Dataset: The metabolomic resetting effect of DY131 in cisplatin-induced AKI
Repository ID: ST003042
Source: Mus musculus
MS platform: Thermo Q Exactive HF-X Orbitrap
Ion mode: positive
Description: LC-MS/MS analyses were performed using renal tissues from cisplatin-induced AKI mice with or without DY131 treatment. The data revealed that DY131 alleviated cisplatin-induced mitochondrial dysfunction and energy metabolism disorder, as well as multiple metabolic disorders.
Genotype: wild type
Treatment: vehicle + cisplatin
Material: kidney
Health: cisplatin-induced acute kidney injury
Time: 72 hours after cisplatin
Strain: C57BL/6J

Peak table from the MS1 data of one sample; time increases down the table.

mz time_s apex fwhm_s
237.0 509 8.2e4 6
80.0 509 3.9e4 33
258.9 509 3.4e4 7
309.2 509 1.9e4 99
276.2 510 1.8e5 5
406.1 510 1.2e5 4
425.0 510 9.1e4 7
252.1 510 7.7e4 7
225.2 510 7.3e4 4
355.0 510 5.6e4 4
264.1 510 3.7e4 27
433.2 510 3.5e4 6
195.1 510 3.3e4 12
214.1 510 1.3e4 30
345.1 511 2.4e5 7
499.1 511 3.1e4 5
408.2 511 2.6e4 8
316.2 511 2.4e4 6
325.2 511 1.8e4 10
368.1 511 1.7e4 6
302.2 511 1.4e4 19
223.1 512 1.4e5 6
379.0 512 1.3e5 4
464.1 513 2.0e5 5
556.1 513 3.5e4 5
326.2 513 2.6e4 8
179.1 513 1.6e4 11
306.1 513 1.3e4 11
143.1 514 9.3e4 45
391.1 515 4.1e4 6
412.1 515 2.3e4 9
394.1 516 1.6e5 6
566.0 516 1.2e5 4
458.0 516 5.8e4 6
196.0 516 1.8e4 30
119.1 516 1.7e4 13
221.1 517 1.6e4 20
363.1 518 3.9e5 4
461.1 518 5.4e4 4
479.1 518 3.5e4 3
477.1 518 2.1e4 4
242.2 518 1.7e4 6
219.0 519 4.5e4 93
139.1 519 4.3e4 13
259.1 519 2.7e4 5
407.1 519 2.2e4 7
153.1 520 9.7e4 88
300.9 520 1.0e4 9
521.0 520 9.2e3 7
133.1 521 1.5e5 13
164.0 521 1.6e4 8
375.2 522 2.3e5 3
188.1 522 1.1e5 5
285.1 522 8.0e4 14
322.2 522 1.5e4 12
948.7 523 1.5e5 4
210.2 523 1.9e4 10
433.3 523 9.5e3 8
948.5 524 2.0e5 4
948.2 524 1.5e5 4
948.0 524 1.0e5 4
949.0 524 8.2e4 4
373.9 524 1.4e4 20
205.2 525 1.4e5 22
74.1 525 4.5e4 35
991.5 525 3.2e4 6
200.1 525 2.9e4 16
183.1 525 1.7e4 48
82.0 525 1.5e4 8
215.1 525 1.1e4 19
484.3 525 2.5e5 5
225.2 525 7.9e4 15
209.1 525 4.6e4 4
325.2 525 2.6e4 6
292.0 525 2.4e4 23
201.0 525 1.9e4 51
263.0 525 1.8e4 15
276.1 525 1.3e4 10
664.8 526 1.8e5 6
673.3 526 3.3e4 5
259.1 526 2.4e4 39
221.1 526 1.8e4 8
253.2 526 1.1e4 6
665.3 527 1.1e5 6
673.8 527 2.5e4 5
279.7 528 3.2e4 12
338.2 528 1.0e4 10
116.1 529 2.6e5 29
288.3 529 1.9e5 19
158.1 529 8.2e4 11
165.0 530 2.0e5 21
197.1 530 3.9e4 9
325.2 530 2.5e4 7
199.0 531 3.0e4 48
174.5 531 1.8e4 7
299.2 531 1.7e4 27
191.1 532 1.9e5 9
182.1 532 4.0e4 106
195.1 532 2.4e4 9
710.2 532 2.0e4 4
210.2 532 1.9e4 19
426.1 532 1.2e4 11
317.2 532 1.1e4 19
302.2 532 9.9e3 7
161.1 533 5.9e4 4
420.3 534 1.0e4 8
301.2 535 7.5e4 4
81.1 535 1.2e4 10
165.0 536 2.2e5 11
320.2 536 6.0e4 21
289.2 536 3.0e4 8
234.1 536 2.6e4 13
192.1 536 1.7e4 18
251.1 536 1.2e4 14
298.1 536 1.1e4 6
225.2 537 1.0e5 19
174.1 537 7.7e4 28
245.2 537 1.9e4 5
886.5 537 1.4e4 8
976.2 538 9.5e4 3
878.7 538 6.9e4 6
990.5 538 6.8e4 4
878.6 538 6.6e4 5
145.1 538 2.5e4 30
244.2 538 1.9e4 20
279.0 538 1.3e4 18
237.2 539 7.6e4 16
240.1 539 7.0e4 5
891.5 539 6.1e4 4
891.7 539 4.6e4 5
975.9 539 4.6e4 6
810.8 539 2.8e4 6
308.2 539 2.7e4 28
399.1 539 2.2e4 11
105.1 539 1.8e4 13
346.1 539 1.8e4 11
275.1 539 1.6e4 30
152.1 540 9.6e4 185
810.4 540 3.6e4 6
891.3 540 3.4e4 4
990.4 540 2.8e4 4
260.0 540 2.7e4 22
218.1 541 1.1e5 4
310.2 541 8.8e4 59
209.2 541 7.2e4 23
211.1 541 2.3e4 96
188.4 541 2.2e4 9
82.1 541 1.5e4 31
253.2 541 1.4e4 32
303.0 541 1.4e4 10
508.0 541 1.2e4 9
288.3 542 1.9e5 7
80.0 542 4.5e4 60
364.2 542 4.4e4 5
74.1 543 4.5e4 17
434.7 543 3.7e4 5
254.1 543 1.7e4 30
179.1 543 1.7e4 20
326.2 544 3.5e4 85
325.2 545 3.0e4 8
177.1 545 2.4e4 11
144.1 545 1.3e5 5
289.2 545 4.0e4 12
117.1 545 2.1e4 6
286.1 545 1.6e4 22
241.0 546 5.6e4 34
262.9 546 2.0e4 9
263.0 546 1.3e4 18
81.1 546 9.7e3 18
165.0 547 2.3e5 6
177.1 547 2.6e4 8
427.7 547 2.6e4 6
254.1 547 2.1e4 49
210.1 547 2.0e4 8
270.1 547 1.4e4 57
236.1 548 8.3e4 62
193.1 548 6.3e4 6
117.1 548 2.9e4 10
323.2 548 2.7e4 22
269.1 548 2.4e4 60
305.1 548 2.2e4 4
356.2 548 2.0e4 17
420.3 548 1.4e4 19
297.9 548 1.4e4 41
225.2 549 1.1e5 23
214.6 549 7.0e4 5
200.1 549 5.3e4 84
228.2 549 4.8e4 75
195.1 549 3.0e4 11
280.2 549 2.6e4 79
484.8 549 2.4e4 3
196.0 549 1.5e4 51
340.0 549 1.4e4 27
714.7 549 1.4e4 4
307.2 549 1.3e4 5
264.1 549 1.2e4 12
282.2 549 1.1e4 23
212.2 550 6.2e4 50
322.2 550 2.0e4 29
215.1 550 2.0e4 14
324.1 550 1.4e4 16
279.0 550 1.3e4 13
297.2 550 1.0e4 8
179.1 551 1.5e5 4
186.1 551 1.0e5 6
179.6 551 3.2e4 7
157.1 552 5.5e4 49
325.2 552 2.3e4 8
186.6 552 1.7e4 5
303.0 552 1.0e4 11
199.1 553 1.3e5 7
142.9 553 5.2e4 94
199.6 553 2.9e4 6
103.1 553 1.7e4 38
214.1 553 1.3e4 43
433.3 553 9.0e3 9
209.2 554 7.9e4 9
337.1 554 6.3e4 114
426.0 554 1.2e4 37
311.2 555 1.7e4 11
195.1 556 2.6e4 8
248.1 556 1.4e4 17
857.3 556 1.3e4 7
298.2 557 3.0e4 11
307.2 557 9.8e3 34
369.2 558 4.1e5 6
185.1 558 1.1e5 8
177.1 558 2.4e4 7
185.6 558 1.8e4 4
356.2 558 1.7e4 7
145.1 558 1.7e4 60
164.1 558 1.2e4 30
230.2 558 1.1e4 51
324.2 558 8.5e3 6
610.2 558 7.3e3 17
151.6 560 2.1e5 8
310.2 560 7.5e4 16
537.2 560 8.6e3 13
209.2 561 8.8e4 14
264.2 561 9.4e3 26
457.2 561 6.5e3 7
325.2 562 2.6e4 12
213.6 563 2.5e4 6
154.1 564 4.1e4 118
195.1 564 2.5e4 8
179.1 564 1.7e4 6
267.1 564 1.1e4 21
432.2 564 1.1e4 48
215.1 564 1.1e4 11
297.1 564 6.4e3 12
297.1 564 7.2e3 27
322.2 565 1.8e4 20
183.1 566 1.8e4 47
244.2 567 1.5e4 17
236.1 568 7.8e4 10
237.2 568 7.7e4 14
177.1 569 2.6e4 13
300.9 569 1.9e4 41
244.2 571 1.4e4 7
239.1 572 6.9e4 83
195.1 572 2.6e4 9
276.1 572 8.7e3 14
225.2 573 8.4e4 17
174.1 573 4.5e4 32
257.1 573 3.1e4 54
217.1 573 2.3e4 38
210.2 573 2.0e4 22
346.1 573 1.9e4 13
324.1 573 9.5e3 15
206.7 574 8.7e4 11
237.2 574 7.6e4 11
180.1 574 2.9e4 108
279.2 574 1.5e4 29
206.2 575 4.0e5 11
256.3 575 2.8e4 36
179.1 575 2.2e4 12
292.2 575 1.8e4 56
338.1 575 1.0e4 23
537.2 575 7.0e3 13
433.3 577 1.1e4 22
290.1 578 9.0e3 16
195.1 579 2.3e4 4
135.1 579 1.4e4 49
428.0 579 1.1e4 14
286.1 579 9.7e3 9
276.2 579 8.0e3 9
159.1 581 5.7e4 92
256.3 581 3.4e4 4
282.2 581 1.0e4 16
215.0 581 6.7e3 17
209.2 582 9.0e4 11
202.1 582 2.5e4 89
72.1 582 1.3e4 53
75.1 582 7.4e3 26
281.2 583 1.4e4 63
251.2 583 1.4e4 22
216.1 583 8.4e3 49
430.2 584 2.8e4 33
195.1 584 2.5e4 5
360.1 584 1.1e4 52
235.1 584 9.2e3 18
82.1 584 7.6e3 10
104.1 585 1.7e5 30
284.2 585 1.9e4 26
402.1 585 7.3e3 14
375.1 586 1.5e4 57
252.7 586 1.3e4 4
304.1 586 7.1e3 13
209.2 587 9.8e4 6
195.1 587 2.8e4 4
244.2 587 1.9e4 17
261.1 587 1.3e4 39
237.2 588 8.1e4 13
310.2 588 8.0e4 14
433.3 588 9.6e3 7
307.2 588 9.1e3 6
359.1 589 6.4e4 76
74.1 589 6.1e4 64
266.1 589 2.3e4 30
684.2 589 7.8e3 14
153.1 591 7.6e4 8
308.2 591 2.9e4 52
195.1 592 2.7e4 6
81.0 592 8.2e3 13
189.0 593 2.5e4 82
292.2 593 1.9e4 16
426.0 593 6.7e3 9
328.2 593 7.6e4 94
236.1 593 7.2e4 36
250.2 593 1.9e4 14
322.2 593 1.7e4 21
501.2 593 1.0e4 12
303.1 593 8.9e3 10
310.2 594 7.5e4 20
224.1 594 4.8e4 107
289.3 594 4.8e4 62
187.1 594 3.7e4 6
351.2 594 3.3e4 37
105.1 594 2.0e4 63
179.1 594 1.9e4 5
244.2 594 1.6e4 7
255.2 594 6.9e3 17
106.1 595 8.3e4 106
153.1 595 7.5e4 5
281.0 595 5.7e4 46
198.0 595 4.7e4 29
238.2 595 3.8e4 79
325.2 595 3.2e4 20
242.2 595 3.0e4 73
344.2 595 2.5e4 84
294.2 595 1.9e4 25
201.1 595 9.6e3 16
263.0 595 8.9e3 31
212.2 596 8.4e4 30
220.9 596 3.1e4 21
253.2 596 1.5e4 46
307.2 596 1.2e4 16
235.1 596 1.1e4 16
264.2 596 1.1e4 15
297.1 596 8.6e3 18
181.0 597 3.7e5 9
288.3 597 2.8e5 62
104.1 597 1.6e5 18
235.9 597 2.4e4 23
292.2 597 1.7e4 7
270.2 597 1.4e4 11
251.2 597 1.3e4 24
164.1 597 1.2e4 43
338.1 597 8.1e3 16
327.2 597 7.8e3 10
194.2 598 2.0e5 67
96.0 598 1.4e5 97
237.2 598 1.2e5 13
225.2 598 9.0e4 13
199.2 598 3.1e4 41
233.9 598 2.7e4 21
197.2 598 1.9e4 36
103.1 598 1.9e4 10
220.1 598 1.2e4 14
214.1 598 9.2e3 30
219.2 598 8.8e3 15
330.1 599 1.2e4 28
235.2 599 1.2e4 9
233.2 599 1.0e4 12
153.1 600 7.0e4 47
211.2 600 1.9e4 18
225.2 601 8.2e4 8
139.1 601 8.1e4 62
536.2 601 2.0e4 10
684.2 601 9.1e3 10
81.1 601 6.9e3 12
303.1 601 6.6e3 6
97.1 602 2.0e5 98
663.5 603 1.1e4 10
80.0 604 4.0e4 57
181.0 605 1.5e5 17
179.1 605 1.9e4 13
243.1 605 1.8e4 6
256.3 606 2.6e5 8
199.2 606 3.0e4 9
